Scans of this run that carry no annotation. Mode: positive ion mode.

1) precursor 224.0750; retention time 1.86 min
mz,intensity
86.0287,21
86.0634,21
91.0230,65
93.0405,23
95.0581,23
103.0258,215
117.0362,30
120.0198,33
120.0542,876
121.0023,999
121.0381,21
121.0585,83
122.0041,99
122.0695,21
129.0792,27
138.0301,24
163.0628,45
177.1176,34
207.0439,23

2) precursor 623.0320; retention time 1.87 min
mz,intensity
289.9308,62
331.9434,89
351.9514,76
393.9633,184
413.9710,123
415.9690,92
455.9818,162
457.9793,47
475.9894,167
477.9859,298
478.9869,42
540.0042,777
541.0040,90
558.0156,276
559.0176,37
623.0309,999

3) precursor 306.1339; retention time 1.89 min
mz,intensity
74.0273,71
84.0132,60
84.0496,89
86.0657,92
95.0566,43
118.0375,108
120.0536,77
125.0332,52
130.0405,42
132.0557,44
133.0549,42
144.0561,81
146.0353,330
147.0391,65
157.0500,49
159.0695,163
170.0383,82
170.0699,42
175.0553,66
180.9982,43
188.0498,999
189.0555,101
205.0806,80
217.0201,104
218.0639,50
245.0759,258
263.0883,49
304.1698,61

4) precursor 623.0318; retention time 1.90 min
mz,intensity
269.9228,43
289.9317,65
291.9273,43
331.9428,103
351.9514,52
353.9466,54
373.9581,36
393.9635,168
395.9620,39
413.9701,95
415.9663,132
455.9831,139
457.9796,59
475.9895,154
477.9862,349
540.0042,809
541.0067,70
558.0140,241
623.0313,999

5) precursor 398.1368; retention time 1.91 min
mz,intensity
73.0335,44
86.0655,71
96.9986,57
97.0358,72
105.0422,38
110.0417,45
115.0482,154
116.0387,63
120.0561,109
124.0137,999
125.0331,258
126.0381,38
129.0769,51
136.0402,91
140.0443,60
143.0456,137
157.0770,61
167.0608,43
185.0716,44
188.0365,79
199.0081,43
206.0590,38
211.0978,38
213.1069,44
217.0195,53
257.0847,47
257.1208,47
266.0759,149

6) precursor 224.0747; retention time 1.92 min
mz,intensity
65.0065,41
81.0380,20
84.0146,26
84.0505,34
91.0235,63
93.0036,31
93.0381,31
103.0246,170
104.0282,45
105.0402,24
111.0170,39
120.0283,39
120.0537,992
121.0018,999
121.0354,29
121.0575,58
122.0052,137
123.0531,20
135.0581,28
137.0367,21
163.0573,32
180.0822,26
183.0126,22
192.9934,22

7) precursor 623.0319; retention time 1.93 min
mz,intensity
289.9291,55
290.9131,53
329.9479,43
331.9442,103
351.9497,80
353.9459,53
393.9626,174
413.9713,88
415.9664,122
455.9836,156
457.9791,51
475.9894,198
477.9861,312
540.0043,818
541.0068,101
558.0151,271
559.0192,45
623.0315,999

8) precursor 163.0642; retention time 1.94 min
mz,intensity
77.0090,88
89.0070,38
91.0239,238
93.0384,106
95.0184,144
102.0183,48
103.0257,999
104.0312,58
105.0157,85
105.0417,50
115.0250,35
118.0386,67
119.0487,43
120.0541,653
121.0577,65
124.0626,38
126.9434,37
127.0261,32
147.0690,38

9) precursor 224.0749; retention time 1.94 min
mz,intensity
91.0239,75
93.0391,24
103.0252,165
120.0540,832
121.0025,999
121.0574,84
122.0061,55
122.0406,20
167.0479,24
176.0504,23

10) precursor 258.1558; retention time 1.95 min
mz,intensity
79.0240,87
84.0503,154
84.9976,999
85.9989,68
86.0666,146
104.0788,89
110.0414,172
119.0590,125
123.0521,80
124.0154,94
124.9730,175
125.0347,80
129.0771,128
131.0582,72
135.0567,96
136.0550,83
144.0756,97
159.0714,157
163.0519,145
165.0700,84
168.1171,145
179.0838,86
184.0534,122
196.1140,147
199.0068,147
199.0776,108
214.1214,83
258.1547,149

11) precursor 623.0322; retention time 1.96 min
mz,intensity
289.9308,76
331.9451,118
351.9509,66
393.9632,215
395.9575,38
413.9695,118
415.9656,135
455.9832,149
457.9768,69
475.9891,232
477.9862,336
540.0046,884
541.0077,94
558.0164,284
623.0323,999

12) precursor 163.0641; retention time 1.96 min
mz,intensity
77.0061,118
78.0127,47
91.0242,136
95.0200,41
102.0165,89
103.0259,999
104.0296,136
105.0171,161
107.0294,40
116.0217,32
119.0446,40
120.0541,721
121.0564,104
134.0676,31

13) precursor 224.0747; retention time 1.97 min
mz,intensity
65.0066,24
69.0370,20
84.0500,26
91.0242,51
93.0044,24
93.0406,55
103.0251,174
105.0413,38
111.0158,50
120.0540,880
121.0023,999
121.0577,118
122.0056,84
129.0755,21
135.0557,28
163.0570,45
177.1209,25
219.8489,25

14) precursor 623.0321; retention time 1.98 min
mz,intensity
269.9252,34
287.9336,43
289.9304,45
291.9268,35
331.9414,85
351.9513,68
353.9469,40
373.9569,50
393.9630,155
395.9562,36
413.9709,120
415.9660,122
455.9817,152
457.9801,46
475.9886,185
477.9851,321
540.0039,757
541.0081,90
558.0167,259
623.0310,999

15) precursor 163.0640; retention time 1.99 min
mz,intensity
67.0198,26
77.0066,171
91.0224,87
92.0241,27
93.0391,89
95.0189,49
102.0189,51
102.9850,27
103.0258,999
104.0283,44
105.0165,105
109.0715,23
118.0367,29
119.0474,36
120.0535,380
121.0576,59
128.0236,22

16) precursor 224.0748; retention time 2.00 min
mz,intensity
84.0496,31
91.0236,42
93.0068,21
93.0394,23
103.0248,126
120.0538,852
121.0022,999
121.0574,100
122.0041,43
163.0535,37

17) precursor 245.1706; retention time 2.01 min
mz,intensity
69.0338,42
70.0320,62
79.0226,55
84.0135,98
84.0505,69
84.9974,763
86.0653,999
99.0124,50
105.0422,49
107.0585,70
111.0165,50
120.0561,49
121.0354,74
123.0532,58
130.0357,44
132.0764,116
133.0771,40
135.0545,68
136.0369,72
137.0689,39
149.0725,75
153.0355,38
165.0690,39
169.0612,49
181.0640,43
185.0462,133
197.0874,40
243.0974,41

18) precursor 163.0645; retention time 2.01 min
mz,intensity
77.0059,154
91.0241,205
92.0193,32
93.0160,26
93.0391,80
95.0200,93
102.0170,36
103.0253,999
104.0265,139
105.0177,154
118.0369,52
119.0459,40
120.0538,656
121.0552,79
148.0749,26

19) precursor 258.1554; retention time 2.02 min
mz,intensity
84.0127,55
84.0496,116
84.9971,999
86.0640,76
95.0576,50
104.0773,128
110.0422,65
120.0557,90
121.0390,51
124.0156,67
124.9730,189
138.0429,52
144.0758,113
149.0720,56
151.0499,70
159.0704,172
160.0740,83
163.0530,65
165.0679,65
168.1183,78
171.0431,73
171.0669,61
181.0668,107
184.0528,115
196.1115,78
199.0756,156
256.1025,81
258.1521,126

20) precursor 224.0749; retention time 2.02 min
mz,intensity
91.0240,65
93.0395,39
103.0253,121
111.0161,27
120.0546,744
121.0020,999
121.0371,21
121.0579,84
122.0049,55
163.0549,40

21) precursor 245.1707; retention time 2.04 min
mz,intensity
69.0353,64
84.0128,51
84.0495,70
84.9974,479
85.9998,47
86.0654,999
87.0695,60
93.0405,54
102.0619,51
107.0185,39
107.0576,60
109.0374,47
110.0390,34
119.0570,40
121.0398,45
123.0575,35
125.0692,32
129.0762,110
130.0424,46
132.0773,59
144.0779,35
147.0562,86
149.0715,44
151.0522,42
155.0902,38
167.0863,34
169.0663,45
185.0493,55

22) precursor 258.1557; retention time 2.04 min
mz,intensity
79.0235,48
84.0501,147
84.9974,999
85.0532,57
85.9997,61
86.0663,97
98.9532,51
104.0780,118
110.0436,148
124.9739,73
129.0762,63
130.0412,49
150.0336,49
159.0696,160
166.0412,46
168.1203,52
171.0434,64
179.0496,52
179.0860,83
181.0688,51
184.0547,117
185.0858,45
196.1127,74
199.0085,61
199.0756,128
213.0431,85
256.0997,59
258.1556,112

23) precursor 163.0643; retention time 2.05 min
mz,intensity
77.0053,67
91.0247,137
93.0413,70
94.0413,43
95.0176,79
102.0222,27
102.0649,35
103.0252,999
104.0295,116
105.0158,62
118.0351,38
119.0439,27
120.0535,490
121.0558,69
148.9877,24

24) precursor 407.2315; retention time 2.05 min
mz,intensity
86.0656,206
87.0694,67
96.0142,86
112.0094,69
120.0545,227
128.0806,99
132.0761,86
144.0428,104
164.0854,636
168.0797,113
178.1027,94
194.0977,154
196.1134,304
210.0945,155
212.1098,372
230.1219,999
231.1260,149
240.1057,67
245.1682,70
258.1190,120
277.1786,117
307.1526,152
323.1860,872
324.1870,181
353.2015,181
355.1785,94
371.2091,173
389.2220,115

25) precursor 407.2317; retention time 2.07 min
mz,intensity
84.0138,59
84.0500,64
86.0652,126
96.0151,67
120.0538,104
136.0525,97
156.0417,61
164.0845,492
178.1017,63
194.0961,126
196.1147,228
200.1095,95
210.0907,123
212.1095,369
213.1117,76
230.1223,999
231.1243,61
245.1721,74
258.1198,67
277.1842,76
307.1533,68
323.1856,825
324.1873,97
325.2034,62
353.1970,125
371.2095,285
372.2117,77
389.2190,83

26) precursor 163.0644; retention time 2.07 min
mz,intensity
77.0071,122
79.0234,44
91.0240,226
93.0399,83
95.0184,119
103.0254,999
104.0279,107
105.0158,123
120.0528,712
121.0576,118

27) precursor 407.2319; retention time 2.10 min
mz,intensity
86.0655,200
96.0148,71
120.0532,91
128.0804,89
129.0758,65
130.0260,74
132.0767,87
164.0850,648
165.0893,96
168.0791,114
170.0956,72
194.0983,124
196.1149,253
197.1157,70
200.1067,94
210.0913,122
212.1097,527
213.1125,94
230.1219,999
245.1689,81
258.1198,104
309.1656,66
323.1859,893
324.1874,177
325.2003,67
353.1956,153
355.1755,80
371.2081,319

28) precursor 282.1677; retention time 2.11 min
mz,intensity
84.0506,44
93.0389,27
103.0259,26
110.0431,218
111.0507,29
120.0544,87
121.0429,30
127.0856,49
129.0764,101
135.0544,25
136.0504,26
137.0737,25
144.0457,25
152.0333,42
157.0520,30
158.0396,27
161.0384,27
165.0795,43
190.0719,32
197.1088,61
199.0060,29
209.1454,76
221.1489,84
233.0228,31
236.1595,999
237.1582,184
238.1733,37
282.1691,109

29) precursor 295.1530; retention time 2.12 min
mz,intensity
91.0238,162
119.0221,190
121.0377,20
136.0507,999
137.0541,91

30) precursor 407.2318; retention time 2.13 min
mz,intensity
86.0658,238
120.0538,164
128.0809,91
129.0752,74
144.0416,118
159.0696,94
164.0846,636
165.0892,94
168.0784,84
194.0983,122
196.1134,277
210.0941,140
212.1112,405
213.1127,86
230.1223,894
231.1257,108
244.1435,75
245.1702,132
276.1287,84
277.1749,69
307.1545,117
323.1859,999
324.1895,194
353.2030,139
355.1763,82
371.2068,260
372.2125,85
389.2218,68

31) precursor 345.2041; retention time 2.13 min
mz,intensity
72.0494,243
86.0658,999
105.0417,116
110.0431,307
116.0428,522
118.0584,132
120.0537,204
124.0489,165
127.0612,343
129.0783,128
132.0758,233
141.0776,980
144.0406,128
144.0538,131
152.0477,218
155.0947,587
156.0778,264
156.1011,126
166.0680,124
169.0762,218
172.0392,128
183.0920,465
186.1026,692
200.1201,987
201.1042,582
212.1056,152
241.1375,133
257.1008,142

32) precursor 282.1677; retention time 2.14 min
mz,intensity
84.0466,50
91.0229,26
93.0403,26
95.0287,30
99.0517,41
110.0435,128
112.0583,29
120.0544,94
127.0866,46
129.0774,42
130.0382,33
131.0451,28
136.0367,43
145.0741,25
155.0581,29
167.0472,29
181.0643,30
191.0534,28
197.1069,76
209.1458,35
210.1176,30
218.1471,28
221.1479,142
236.1598,999
237.1594,76
238.0733,41
280.1515,28
282.1697,90

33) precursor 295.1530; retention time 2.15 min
mz,intensity
91.0239,148
119.0223,190
136.0507,999
137.0538,76

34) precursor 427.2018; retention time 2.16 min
mz,intensity
72.0468,91
84.0495,85
86.0661,144
110.0416,76
112.0128,84
116.0438,121
120.0531,110
129.0771,113
150.0678,861
154.0624,114
166.0653,128
180.0812,245
182.0975,334
185.1074,87
197.1109,109
198.0941,420
213.1038,76
216.1058,981
217.1081,142
244.0821,115
246.0598,123
265.1396,165
292.1031,158
343.1556,999
344.1595,347
373.1673,268
391.1819,279
392.1805,102

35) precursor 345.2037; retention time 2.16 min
mz,intensity
70.0321,108
72.0476,204
84.0490,106
86.0654,895
97.9949,303
110.0403,124
116.0431,377
127.0604,502
129.0768,186
132.0762,216
141.0785,999
143.0958,136
152.0484,106
155.0950,849
156.0789,161
169.0768,429
172.0396,134
183.0921,322
186.1033,944
187.1071,106
197.1069,101
199.1635,123
200.1208,454
201.1048,813
202.1038,128
212.0986,215
257.1001,357
343.1616,170

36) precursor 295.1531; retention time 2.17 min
mz,intensity
91.0238,165
119.0224,208
136.0508,999
137.0540,79

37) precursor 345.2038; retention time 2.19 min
mz,intensity
70.0318,176
72.0477,268
86.0654,917
87.0686,205
110.0432,245
116.0436,270
120.0537,220
127.0607,674
129.0767,220
132.0764,179
141.0784,999
142.0621,148
152.0457,274
155.0952,432
156.0782,384
169.0751,674
173.0727,145
183.0922,205
186.1035,792
187.0897,166
195.0928,146
200.1216,577
201.1056,507
212.0990,217
213.1074,203
241.1380,201
257.1007,166
265.1425,148

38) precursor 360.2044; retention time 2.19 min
mz,intensity
70.0319,143
72.0483,252
84.0127,236
84.0498,162
86.0659,696
102.0258,312
105.0042,110
110.0450,161
116.0437,167
118.0594,112
129.0394,212
129.0762,214
130.0233,111
130.0401,209
132.0755,133
136.0506,116
138.0664,291
143.0930,142
156.0818,205
159.0680,225
170.0375,170
182.1086,378
183.0936,999
184.0948,168
197.1101,352
201.1053,715
215.1220,403
258.1458,120

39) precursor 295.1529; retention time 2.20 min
mz,intensity
91.0238,136
119.0224,197
136.0508,999
137.0540,77

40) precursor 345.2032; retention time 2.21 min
mz,intensity
72.0470,199
84.0134,157
84.0488,197
86.0653,999
97.9938,156
110.0430,295
116.0445,399
120.0549,192
127.0596,372
129.0766,419
132.0780,306
141.0780,956
142.0618,147
152.0474,286
155.0934,165
156.0794,287
159.0686,178
169.0745,451
170.0349,184
183.0946,181
186.1029,637
187.0875,168
200.1191,371
201.1048,616
202.1061,154
212.1002,230
257.1011,222
311.1476,157

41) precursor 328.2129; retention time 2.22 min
mz,intensity
70.0318,81
72.0475,74
84.0125,31
84.0501,46
86.0653,550
103.0256,80
107.0571,36
110.0426,96
116.0429,465
120.0540,999
121.0573,118
123.0181,59
129.0759,98
132.0541,32
136.0492,140
165.0322,55
165.1163,28
166.0364,29
173.1075,36
183.1279,43
185.1438,347
194.1006,96
213.1406,25
215.1192,43
243.1536,27
267.1090,29
269.0753,29
326.1416,30

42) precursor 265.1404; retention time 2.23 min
mz,intensity
70.0318,46
72.0476,90
84.9975,70
93.0395,23
103.0253,104
116.0432,174
120.0540,999
121.0581,65
130.0397,104
132.0191,53
157.0533,122
158.0380,147
166.0648,24
175.0651,117
176.0679,29

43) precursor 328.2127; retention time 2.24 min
mz,intensity
70.0318,88
72.0471,86
84.0506,65
86.0658,406
103.0266,96
110.0435,83
116.0429,412
117.0459,47
120.0541,999
121.0581,89
123.0165,30
129.0767,91
130.0371,31
136.0506,102
141.0429,36
149.0439,30
150.0687,35
152.0481,30
165.0329,78
173.1089,57
185.1450,258
194.0966,35
195.0989,33
213.1429,44
215.1212,59
217.0204,31
243.1541,38
267.1499,29

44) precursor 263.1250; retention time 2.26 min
mz,intensity
70.0317,63
84.9970,38
93.0403,22
103.0253,116
116.0435,245
120.0542,999
121.0575,103
130.0399,118
132.0195,65
157.0534,180
158.0374,154
175.0656,160
221.0741,23

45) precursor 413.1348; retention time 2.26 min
mz,intensity
86.0659,62
110.0425,24
116.0442,65
120.0400,46
129.0768,42
136.0369,999
137.0396,70
143.0928,21
162.0187,738
163.0225,61
169.0414,22
169.1128,38
171.0908,36
184.0538,72
186.0659,29
197.1091,28
199.0867,23
201.1042,30
203.0837,29
213.1067,32
227.1097,21
229.0988,20
281.0857,386
282.0910,34

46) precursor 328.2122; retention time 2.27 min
mz,intensity
70.0326,31
72.0481,42
84.0493,46
86.0656,313
91.0239,24
103.0257,83
110.0424,71
116.0434,194
120.0542,999
121.0561,99
129.0763,64
136.0518,92
147.0206,25
156.0562,29
165.0319,69
173.1047,21
182.0596,40
185.1443,149
187.1233,28
194.0984,64
213.1434,23

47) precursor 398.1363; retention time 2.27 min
mz,intensity
70.0323,75
84.0499,56
86.0653,143
96.9999,71
97.0356,69
110.0428,124
115.0497,88
116.0440,130
120.0537,79
124.0129,999
125.0331,367
129.0769,107
136.0509,55
143.0471,252
144.0435,60
167.0598,49
172.0503,67
183.1286,76
184.0527,79
185.0765,44
187.0897,44
197.1079,75
206.0482,47
211.0777,48
213.1043,113
215.1217,49
266.0745,199
286.1382,54

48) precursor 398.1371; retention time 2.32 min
mz,intensity
70.0312,35
86.0662,69
96.9986,52
97.0344,49
110.0437,78
112.0598,31
115.0479,133
116.0449,89
120.0545,52
124.0130,999
125.0334,240
129.0766,78
136.0376,45
143.0457,120
144.0508,35
157.1100,41
162.0562,35
183.1288,51
184.0531,136
187.0850,29
188.0382,45
197.1084,46
206.0484,47
215.1227,39
220.0665,37
227.0907,31
266.0740,256
267.0799,40

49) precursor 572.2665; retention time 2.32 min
mz,intensity
86.0648,504
116.0441,319
120.0532,483
129.0771,381
143.0945,178
171.0907,223
189.1030,204
195.0579,207
197.1094,189
201.1025,196
245.1687,244
263.1266,195
270.0939,328
297.1182,270
299.1238,247
310.1614,257
323.1846,465
324.1890,179
327.1208,893
328.1212,181
329.1393,198
353.1942,213
356.1456,264
366.1295,193
371.2096,188
384.1427,999
385.1452,239
469.2330,168

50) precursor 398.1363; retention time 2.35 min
mz,intensity
70.0308,48
86.0656,105
96.9989,48
97.0356,67
110.0426,73
115.0483,85
116.0434,58
120.0546,53
124.0131,999
125.0173,86
125.0336,271
126.0346,30
129.0777,55
136.0380,47
143.0454,177
144.0492,26
156.0540,26
162.0552,70
173.0703,26
184.0536,55
188.0361,77
197.1086,36
206.0491,62
213.1095,27
215.1206,34
220.0653,26
266.0742,398
267.0784,59

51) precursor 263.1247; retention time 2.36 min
mz,intensity
70.0323,62
93.0402,21
103.0255,127
116.0432,259
120.0540,999
121.0575,74
130.0400,78
132.0197,39
157.0531,85
158.0375,87
175.0652,81

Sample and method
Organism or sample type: Agaricus thiersii
MS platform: impact HD
Study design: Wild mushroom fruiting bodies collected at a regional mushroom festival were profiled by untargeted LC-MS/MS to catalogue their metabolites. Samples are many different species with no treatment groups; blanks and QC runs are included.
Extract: methanol
Material: mushroom fruiting body tissue
Setting: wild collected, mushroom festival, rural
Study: Mount Pisgah Mushrooms 2019 Samples
Repository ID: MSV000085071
